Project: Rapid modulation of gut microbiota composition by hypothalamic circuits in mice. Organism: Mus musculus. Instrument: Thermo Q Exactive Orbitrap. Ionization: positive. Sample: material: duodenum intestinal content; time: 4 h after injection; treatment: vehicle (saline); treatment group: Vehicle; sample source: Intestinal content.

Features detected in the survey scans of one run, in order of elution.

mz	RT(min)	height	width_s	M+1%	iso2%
102.0372	4.94	2.5e5	16	-	-
166.0654	4.94	2.4e5	20	-	-
334.2372	4.94	2.3e5	13	-	-
149.0396	4.94	2.2e5	23	-	-
405.1972	4.94	2.1e5	16	-	-
124.0757	4.94	1.9e5	42	-	-
148.0507	4.94	1.9e5	20	-	-
147.9941	4.94	1.8e5	20	-	-
148.0924	4.94	1.4e5	13	-	-
274.1394	4.94	1.3e5	16	-	-
409.2440	4.94	1.3e5	20	-	-
159.1238	4.94	1.2e5	36	-	-
124.1001	4.94	1.2e5	58	-	-
136.1120	4.94	1.1e5	23	-	-
423.2329	4.94	1.1e5	16	-	-
109.1011	4.94	9.4e4	13	-	-
206.0743	4.94	9.1e4	13	-	-
123.1166	4.94	9.0e4	16	-	-
200.1070	4.94	8.9e4	23	-	-
103.9552	4.94	8.8e4	26	-	-
228.1955	4.94	8.7e4	23	-	-
156.1017	4.94	7.8e4	16	-	-
121.0648	4.94	7.6e4	65	-	-
250.1282	4.94	7.4e4	16	-	-
444.2445	4.94	7.2e4	23	-	-
184.0604	4.94	7.1e4	13	-	-
269.1491	4.94	7.0e4	16	-	-
458.2604	4.94	6.9e4	13	-	-
130.0611	4.94	6.6e4	20	-	-
192.1382	4.94	6.5e4	19	-	-
132.0768	4.94	5.6e4	13	-	-
248.1754	4.94	5.4e4	20	-	-
140.0704	4.94	4.3e4	23	-	-
213.1232	4.94	3.8e4	36	-	-
333.2167	5.00	2.4e5	20	-	-
208.0638	5.00	8.2e4	13	-	-
484.4357	5.05	8.0e5	13	-	-
482.4201	5.05	7.0e5	13	-	-
138.0913	5.05	5.3e5	26	-	-
512.4669	5.05	4.4e5	16	33	-
